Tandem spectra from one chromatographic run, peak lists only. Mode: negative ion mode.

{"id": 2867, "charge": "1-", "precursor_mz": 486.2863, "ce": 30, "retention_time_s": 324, "mz": [75.233, 80.700, 84.744, 87.280, 92.448, 144.200, 156.742, 158.321, 173.482, 173.491, 297.421, 486.286], "height": [3, 2, 2, 2, 2, 2, 3, 2, 5, 14, 3, 100]}

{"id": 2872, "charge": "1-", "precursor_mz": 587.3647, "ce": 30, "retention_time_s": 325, "mz": [86.876, 130.033, 146.082, 178.950, 217.119, 277.123, 278.126, 279.117, 279.233, 280.236, 281.238, 398.464, 420.436, 444.185], "height": [11, 11, 41, 13, 29, 89, 71, 100, 23, 15, 12, 11, 11, 11]}

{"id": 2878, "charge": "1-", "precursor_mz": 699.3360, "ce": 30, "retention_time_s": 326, "mz": [100.934, 158.976], "height": [100, 65]}

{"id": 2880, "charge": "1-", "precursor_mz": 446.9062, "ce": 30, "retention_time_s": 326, "mz": [146.961, 174.956, 242.943], "height": [6, 100, 8]}

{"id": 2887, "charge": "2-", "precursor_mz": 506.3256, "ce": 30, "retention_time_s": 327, "mz": [173.485, 196.038, 309.280, 350.425, 506.327, 828.775], "height": [21, 6, 100, 4, 24, 4]}

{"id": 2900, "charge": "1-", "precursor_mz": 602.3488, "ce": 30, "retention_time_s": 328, "mz": [156.916, 240.045, 342.783, 413.444, 459.393], "height": [80, 87, 83, 91, 100]}

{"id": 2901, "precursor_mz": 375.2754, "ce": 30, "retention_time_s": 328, "mz": [78.959, 102.957, 112.986, 170.945, 213.844, 291.009], "height": [8, 100, 16, 5, 4, 5]}

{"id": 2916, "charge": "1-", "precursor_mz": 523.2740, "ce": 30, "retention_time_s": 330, "mz": [112.986, 162.924, 182.900, 252.797, 288.173, 307.264, 320.814, 335.878, 379.222, 390.199, 406.659, 406.712, 407.695, 523.274], "height": [26, 6, 7, 6, 7, 80, 5, 6, 6, 6, 8, 6, 6, 100]}

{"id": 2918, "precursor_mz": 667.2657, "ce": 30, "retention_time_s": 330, "mz": [126.905, 174.956, 188.885, 190.928, 202.239, 242.944, 463.289, 559.104, 560.918], "height": [100, 22, 7, 17, 6, 22, 19, 8, 7]}

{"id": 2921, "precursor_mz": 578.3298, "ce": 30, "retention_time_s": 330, "mz": [100.112, 148.815, 148.833, 148.845, 197.113, 209.117, 277.123, 284.113, 333.368, 532.054], "height": [17, 40, 100, 36, 18, 22, 31, 18, 18, 18]}

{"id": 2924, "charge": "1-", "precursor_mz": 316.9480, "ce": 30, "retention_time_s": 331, "mz": [112.985], "height": [100]}

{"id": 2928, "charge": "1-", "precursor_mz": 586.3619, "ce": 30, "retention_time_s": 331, "mz": [130.033, 146.082, 147.060, 147.085, 148.063, 217.119, 218.123, 277.123, 278.126, 279.233, 280.237], "height": [12, 21, 5, 5, 4, 12, 6, 100, 67, 10, 12]}

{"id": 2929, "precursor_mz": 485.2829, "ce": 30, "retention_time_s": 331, "mz": [79.024, 138.838, 338.418, 397.409, 485.283], "height": [1, 1, 1, 1, 100]}

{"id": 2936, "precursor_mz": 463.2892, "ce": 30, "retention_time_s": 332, "mz": [94.053, 96.960, 102.948, 146.938, 166.117, 174.956, 190.928, 229.259, 233.171, 243.272, 257.172, 261.276, 463.289], "height": [2, 23, 2, 5, 2, 13, 5, 2, 2, 2, 2, 2, 100]}

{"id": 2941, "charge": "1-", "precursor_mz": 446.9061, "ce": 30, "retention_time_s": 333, "mz": [146.961, 174.956, 242.943], "height": [6, 100, 10]}

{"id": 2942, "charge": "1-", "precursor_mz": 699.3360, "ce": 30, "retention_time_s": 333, "mz": [80.034, 100.934, 134.930, 158.976, 202.953, 222.248, 305.318, 317.006], "height": [7, 100, 7, 36, 8, 7, 8, 8]}

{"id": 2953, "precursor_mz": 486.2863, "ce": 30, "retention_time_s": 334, "mz": [80.044, 129.976, 141.188, 148.822, 148.835, 148.852, 236.202, 422.369, 486.286], "height": [2, 3, 2, 5, 11, 4, 2, 3, 100]}

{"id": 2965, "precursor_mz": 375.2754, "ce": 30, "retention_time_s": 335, "mz": [88.553, 93.735, 96.298, 97.517, 102.957, 104.579, 112.986, 139.697, 147.794, 173.488, 194.494, 264.648], "height": [4, 4, 5, 5, 100, 4, 24, 6, 4, 15, 5, 5]}

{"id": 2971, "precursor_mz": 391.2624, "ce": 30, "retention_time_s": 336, "mz": [77.992, 102.957, 156.028, 186.929, 186.939, 230.960, 254.926, 276.906, 279.078, 311.062, 380.470], "height": [17, 30, 14, 96, 100, 18, 64, 16, 15, 16, 17]}

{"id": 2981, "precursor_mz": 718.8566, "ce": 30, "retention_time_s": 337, "mz": [174.956, 191.870, 242.943, 275.306, 310.932, 432.379], "height": [57, 7, 100, 7, 27, 8]}

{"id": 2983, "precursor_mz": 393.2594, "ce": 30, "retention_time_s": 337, "mz": [130.087, 131.091, 139.950, 173.798, 183.919, 296.264, 349.333], "height": [100, 36, 6, 7, 6, 8, 14]}

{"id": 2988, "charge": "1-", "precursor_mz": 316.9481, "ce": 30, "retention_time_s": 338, "mz": [112.986], "height": [100]}

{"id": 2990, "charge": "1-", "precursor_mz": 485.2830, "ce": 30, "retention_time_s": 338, "mz": [112.985, 125.111, 156.895, 192.130, 194.042, 307.160, 312.046, 379.084, 401.656, 409.238, 462.535, 485.283], "height": [2, 1, 1, 1, 1, 1, 1, 1, 1, 1, 1, 100]}

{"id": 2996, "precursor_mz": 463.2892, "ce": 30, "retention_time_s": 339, "mz": [78.012, 80.112, 96.960, 146.938, 148.113, 174.956, 190.928, 205.912, 463.289], "height": [3, 3, 22, 9, 3, 21, 6, 3, 100]}

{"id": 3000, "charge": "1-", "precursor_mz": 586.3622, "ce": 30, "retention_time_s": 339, "mz": [81.032, 130.033, 146.082, 152.910, 217.120, 242.957, 265.026, 277.123, 278.126, 279.232, 280.237, 358.424, 386.461], "height": [12, 14, 22, 10, 26, 10, 12, 100, 56, 14, 17, 10, 13]}

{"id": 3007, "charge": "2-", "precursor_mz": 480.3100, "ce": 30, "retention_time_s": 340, "mz": [173.483, 173.492, 196.038, 283.265, 480.310], "height": [5, 8, 7, 100, 17]}

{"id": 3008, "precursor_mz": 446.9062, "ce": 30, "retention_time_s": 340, "mz": [146.961, 174.956, 242.944], "height": [7, 100, 6]}

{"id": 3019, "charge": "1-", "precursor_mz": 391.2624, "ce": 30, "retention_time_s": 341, "mz": [93.944, 102.957, 186.929, 186.939, 254.927], "height": [15, 46, 72, 100, 48]}

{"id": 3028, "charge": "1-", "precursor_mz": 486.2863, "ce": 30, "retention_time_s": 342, "mz": [84.083, 129.976, 297.280, 300.672, 314.896, 429.432, 486.287], "height": [4, 5, 4, 4, 4, 5, 100]}

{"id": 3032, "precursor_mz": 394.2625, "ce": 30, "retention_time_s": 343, "mz": [130.087, 131.091, 145.942, 186.025], "height": [100, 40, 90, 31]}

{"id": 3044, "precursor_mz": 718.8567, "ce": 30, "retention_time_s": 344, "mz": [87.087, 112.985, 131.093, 138.846, 174.956, 210.757, 242.944, 269.799, 310.931, 335.034, 573.454, 584.778, 671.904], "height": [8, 15, 7, 8, 50, 7, 100, 7, 12, 7, 10, 8, 8]}

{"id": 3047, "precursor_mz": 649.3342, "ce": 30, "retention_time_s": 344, "mz": [104.954, 112.986, 240.928, 270.963, 407.239, 453.338, 513.358, 535.841], "height": [21, 100, 14, 12, 15, 57, 27, 12]}

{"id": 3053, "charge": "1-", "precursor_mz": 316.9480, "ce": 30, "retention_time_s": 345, "mz": [112.986], "height": [100]}

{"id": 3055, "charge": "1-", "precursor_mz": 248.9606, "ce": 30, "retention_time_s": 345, "mz": [112.986], "height": [100]}

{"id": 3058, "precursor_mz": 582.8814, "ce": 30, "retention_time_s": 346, "mz": [174.956, 242.944, 297.281, 310.932, 409.147, 454.343, 569.280], "height": [100, 80, 7, 11, 4, 8, 4]}

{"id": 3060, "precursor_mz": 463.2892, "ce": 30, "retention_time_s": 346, "mz": [96.960, 109.933, 112.985, 146.938, 174.956, 190.928, 394.650, 463.290], "height": [24, 4, 5, 8, 24, 10, 4, 100]}

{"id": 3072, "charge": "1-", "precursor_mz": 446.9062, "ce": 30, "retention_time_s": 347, "mz": [146.961, 174.956, 242.944], "height": [6, 100, 10]}

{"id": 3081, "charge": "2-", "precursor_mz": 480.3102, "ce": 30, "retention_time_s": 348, "mz": [148.816, 148.822, 148.834, 148.840, 148.846, 148.852, 173.489, 196.038, 283.265, 480.310], "height": [4, 6, 13, 6, 5, 5, 9, 8, 100, 17]}

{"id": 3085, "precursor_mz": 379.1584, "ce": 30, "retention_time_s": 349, "mz": [84.939, 99.926, 100.934, 116.928, 146.961, 174.956, 317.158, 335.168, 343.137, 361.147, 379.158], "height": [18, 38, 30, 100, 17, 70, 13, 12, 9, 9, 34]}

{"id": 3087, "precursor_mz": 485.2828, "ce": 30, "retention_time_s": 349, "mz": [95.021, 112.985, 167.993, 172.806, 269.249, 370.727, 485.284], "height": [1, 4, 1, 1, 5, 1, 100]}

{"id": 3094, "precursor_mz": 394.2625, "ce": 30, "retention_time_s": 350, "mz": [96.042, 104.108, 130.087, 131.091, 145.941, 151.818, 168.088, 189.932, 221.924, 221.987, 309.928], "height": [26, 25, 100, 75, 78, 24, 27, 36, 24, 23, 23]}

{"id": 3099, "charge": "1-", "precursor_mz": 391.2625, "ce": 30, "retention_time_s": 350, "mz": [112.985, 174.972, 186.929, 186.939, 218.242, 230.266, 250.756, 254.915, 254.927, 277.973, 277.990, 297.331, 308.734, 331.895], "height": [13, 8, 78, 100, 9, 9, 10, 20, 40, 9, 9, 9, 11, 10]}

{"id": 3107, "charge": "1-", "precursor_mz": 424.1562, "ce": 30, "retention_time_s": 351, "mz": [84.938, 99.926, 100.934, 116.928, 144.924, 317.158, 335.169, 343.138, 361.148, 379.158], "height": [6, 75, 100, 31, 15, 6, 5, 5, 6, 37]}

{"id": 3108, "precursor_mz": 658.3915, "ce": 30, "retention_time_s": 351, "mz": [99.926, 100.933, 116.928, 317.158, 335.169, 343.137, 361.148, 379.159], "height": [10, 5, 21, 4, 8, 8, 16, 100]}

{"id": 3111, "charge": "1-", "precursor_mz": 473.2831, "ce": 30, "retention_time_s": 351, "mz": [93.893, 204.955, 354.812, 370.455, 432.438, 473.283], "height": [3, 3, 4, 3, 3, 100]}

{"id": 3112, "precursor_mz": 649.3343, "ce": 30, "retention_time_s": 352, "mz": [77.106, 112.985, 220.122, 230.075, 263.140, 265.811, 299.317, 309.143, 418.953, 453.338, 472.157, 513.359, 524.465], "height": [21, 86, 18, 20, 17, 17, 20, 24, 21, 100, 20, 49, 24]}

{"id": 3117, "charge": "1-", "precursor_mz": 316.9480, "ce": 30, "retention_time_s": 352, "mz": [112.985], "height": [100]}

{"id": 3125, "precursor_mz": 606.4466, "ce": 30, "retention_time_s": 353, "mz": [114.015, 145.931, 148.116, 171.103, 181.161, 211.134, 293.212, 294.216, 310.214, 311.223, 312.226, 405.692, 588.437, 606.447], "height": [6, 11, 7, 10, 6, 16, 13, 19, 9, 7, 15, 7, 9, 100]}

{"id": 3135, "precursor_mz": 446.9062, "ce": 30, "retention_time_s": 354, "mz": [146.961, 174.956, 242.944], "height": [5, 100, 9]}

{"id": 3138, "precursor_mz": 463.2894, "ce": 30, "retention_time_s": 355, "mz": [96.960, 146.938, 174.956, 190.929, 288.955, 368.427, 402.475, 463.290], "height": [26, 13, 29, 16, 4, 4, 4, 100]}

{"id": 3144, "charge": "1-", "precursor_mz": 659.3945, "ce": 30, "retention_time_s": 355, "mz": [89.900, 93.948, 112.986, 116.929, 117.929, 135.008, 180.140, 361.149, 379.159, 380.161, 513.188], "height": [6, 7, 9, 17, 7, 6, 6, 6, 52, 100, 6]}

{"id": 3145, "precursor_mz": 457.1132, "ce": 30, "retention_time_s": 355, "mz": [148.807, 148.818, 148.824, 148.830, 148.837, 148.842, 148.848, 162.894, 174.955, 258.039, 346.383, 357.373, 425.124, 425.307], "height": [5, 9, 7, 16, 12, 11, 8, 37, 5, 4, 5, 5, 100, 4]}

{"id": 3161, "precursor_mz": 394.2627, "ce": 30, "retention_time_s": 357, "mz": [99.937, 130.088, 145.942, 148.809, 148.817, 148.825, 148.833, 148.841, 148.848, 148.856, 189.932, 228.215, 327.119, 360.152], "height": [18, 23, 51, 29, 33, 48, 100, 41, 33, 25, 32, 17, 16, 18]}

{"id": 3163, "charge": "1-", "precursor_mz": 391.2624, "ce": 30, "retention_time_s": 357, "mz": [96.870, 102.957, 112.985, 186.929, 186.939, 254.929, 280.859, 339.017], "height": [9, 18, 10, 73, 100, 46, 10, 11]}

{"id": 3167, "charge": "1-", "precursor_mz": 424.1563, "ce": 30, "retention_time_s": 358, "mz": [84.938, 99.926, 100.934, 116.928, 144.923, 335.168, 343.137, 361.148, 379.159], "height": [6, 81, 100, 31, 20, 11, 5, 8, 46]}

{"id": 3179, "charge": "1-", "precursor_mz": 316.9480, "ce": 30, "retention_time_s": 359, "mz": [112.985], "height": [100]}

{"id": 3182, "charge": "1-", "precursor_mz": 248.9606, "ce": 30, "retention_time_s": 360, "mz": [112.986, 173.492], "height": [100, 4]}

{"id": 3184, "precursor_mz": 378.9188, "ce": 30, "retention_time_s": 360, "mz": [84.939, 99.926, 100.934, 116.929, 146.961, 174.956, 317.159], "height": [6, 11, 10, 28, 16, 100, 4]}

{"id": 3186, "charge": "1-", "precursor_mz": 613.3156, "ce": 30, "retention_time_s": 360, "mz": [132.174, 197.767, 210.152, 242.909, 268.837, 409.192, 507.509], "height": [42, 44, 46, 40, 39, 100, 48]}

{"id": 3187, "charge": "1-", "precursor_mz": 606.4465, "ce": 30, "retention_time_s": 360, "mz": [112.147, 145.930, 183.075, 211.134, 293.213, 294.216, 311.222, 312.227, 381.173, 396.843, 409.978, 496.668, 588.438, 606.446], "height": [7, 11, 7, 13, 18, 21, 20, 19, 10, 8, 9, 9, 9, 100]}

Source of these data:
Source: Helicoverpa armigera
MS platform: Thermo Fusion Tribrid Orbitrap
Study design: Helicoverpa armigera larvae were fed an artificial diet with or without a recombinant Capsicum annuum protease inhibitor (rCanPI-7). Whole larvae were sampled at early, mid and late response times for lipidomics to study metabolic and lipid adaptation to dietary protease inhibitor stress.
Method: negative mode
Time: mid response (12-24 h)
Treatment: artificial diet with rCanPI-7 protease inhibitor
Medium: artificial diet
Material: whole larvae
Study: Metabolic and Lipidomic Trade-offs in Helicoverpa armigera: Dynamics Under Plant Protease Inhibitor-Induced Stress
